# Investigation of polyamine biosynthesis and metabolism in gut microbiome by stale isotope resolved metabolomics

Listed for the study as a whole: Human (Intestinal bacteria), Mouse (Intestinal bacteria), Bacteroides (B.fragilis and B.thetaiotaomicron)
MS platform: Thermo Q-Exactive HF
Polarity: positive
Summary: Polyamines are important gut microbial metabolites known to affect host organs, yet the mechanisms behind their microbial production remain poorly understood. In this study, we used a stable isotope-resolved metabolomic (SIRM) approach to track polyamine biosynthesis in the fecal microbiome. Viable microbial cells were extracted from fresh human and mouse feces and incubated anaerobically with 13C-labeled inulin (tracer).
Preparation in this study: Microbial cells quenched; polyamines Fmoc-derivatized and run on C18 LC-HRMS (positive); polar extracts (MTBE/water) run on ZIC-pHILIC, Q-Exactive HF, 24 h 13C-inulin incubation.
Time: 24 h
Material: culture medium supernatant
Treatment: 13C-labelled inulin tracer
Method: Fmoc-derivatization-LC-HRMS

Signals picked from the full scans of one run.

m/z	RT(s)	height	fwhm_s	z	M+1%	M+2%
115.112	361	9.2e5	3	-	-	-
137.132	361	7.9e5	7	-	-	-
416.159	362	1.8e6	6	1	5	10
433.185	362	1.3e6	6	-	-	-
130.154	362	7.6e5	6	-	-	-
415.156	362	5.5e5	5	-	-	-
114.092	363	2.5e6	2	-	-	-
230.175	363	1.0e6	5	1	14	-
262.237	363	6.8e5	5	1	14	-
237.161	363	1.3e6	5	-	-	-
255.172	363	1.1e6	5	-	-	-
235.154	363	8.1e5	5	-	-	-
253.165	363	7.3e5	5	-	-	-
149.045	363	5.9e5	3	-	-	-
257.178	363	8.0e5	5	1	27	-
239.168	363	7.7e5	5	1	25	13
238.165	363	5.2e5	5	-	-	-
85.065	364	8.9e5	19	-	-	-
130.155	364	6.1e5	3	-	-	-
270.065	364	1.1e6	7	1	11	16
108.053	364	8.9e5	7	-	-	-
146.063	364	6.9e5	7	-	-	-
130.154	364	7.0e5	5	-	-	-
104.050	365	3.0e6	2	-	-	-
410.228	365	1.1e6	8	1	21	-
152.143	365	5.5e5	5	1	12	-
197.165	366	9.4e5	5	1	18	-
149.045	366	5.5e5	2	-	-	-
136.021	366	1.7e6	2	-	-	-
80.050	366	1.2e6	2	-	-	-
102.128	366	1.1e6	3	-	-	-
104.050	367	2.8e6	3	-	-	-
123.117	367	6.6e5	211	-	-	-
115.112	368	1.1e6	7	-	-	-
81.070	368	2.2e6	5	-	-	-
131.068	368	2.0e6	6	1	9	-
172.076	368	7.1e5	6	-	-	-
263.157	368	6.4e5	6	-	-	-
116.053	369	1.8e6	37	-	-	-
80.050	369	1.2e6	3	-	-	-
193.096	369	9.7e5	6	1	12	-
189.078	369	6.8e5	6	-	-	-
302.000	369	5.3e5	7	-	-	-
136.021	369	1.7e6	3	-	-	-
304.007	370	1.7e6	6	1	20	17
115.112	370	1.0e6	2	-	-	-
198.185	371	5.2e5	6	1	15	-
114.092	371	2.7e6	4	-	-	-
81.070	371	2.1e6	3	-	-	-
216.196	371	1.6e6	5	1	15	-
257.222	371	1.1e6	5	1	17	-
325.248	371	9.2e5	5	1	18	-
149.045	371	5.8e5	5	-	-	-
211.075	372	1.3e6	5	1	16	-
102.092	372	6.6e5	8	-	-	-
80.050	372	1.1e6	4	-	-	-
116.053	372	1.7e6	4	-	-	-
115.112	372	1.0e6	8	-	-	-
79.055	373	1.8e6	38	-	-	-
150.027	373	9.4e5	23	-	-	-
114.092	373	2.6e6	3	-	-	-
136.021	374	2.0e6	4	-	-	-
130.154	374	9.0e5	15	-	-	-
116.053	374	1.7e6	2	1	4	-
114.092	375	2.8e6	3	-	-	-
136.021	375	2.0e6	5	1	9	6
133.101	375	6.0e5	76	-	-	-
280.076	375	5.3e5	8	1	22	-
149.045	375	6.0e5	3	-	-	-
105.070	376	1.6e6	3	-	-	-
264.199	376	6.2e5	6	-	-	-
262.065	376	6.7e5	8	-	-	-
355.262	376	5.1e5	6	-	-	-
116.053	376	1.7e6	4	-	-	-
246.188	376	1.3e6	6	-	-	-
169.141	376	7.3e5	5	-	-	-
137.060	377	6.1e5	10	-	-	-
81.070	378	2.1e6	7	-	-	-
418.120	378	2.5e6	5	1	5	14
119.086	378	1.3e6	4	1	12	-
242.284	378	1.1e6	7	-	-	-
417.117	378	7.0e5	5	-	-	-
224.091	378	2.8e6	6	1	11	-
192.065	378	1.8e6	6	1	11	-
149.045	378	5.2e5	1	-	-	-
114.092	379	2.7e6	7	-	-	-
104.050	379	2.5e6	3	-	-	-
460.192	379	8.3e5	5	-	-	-
147.080	379	5.7e5	7	1	16	-
119.086	379	1.1e6	2	1	13	-
151.112	379	6.0e5	33	-	-	-
149.045	380	6.7e5	2	-	-	-
104.050	381	2.6e6	2	-	-	-
129.127	381	7.1e5	12	-	-	-
437.162	381	5.2e5	6	-	-	-
89.060	381	2.7e6	33	-	-	-
116.053	381	1.7e6	4	-	-	-
80.050	381	1.2e6	9	-	-	-
108.053	381	9.3e5	9	-	-	-
166.123	381	5.2e5	7	1	16	-
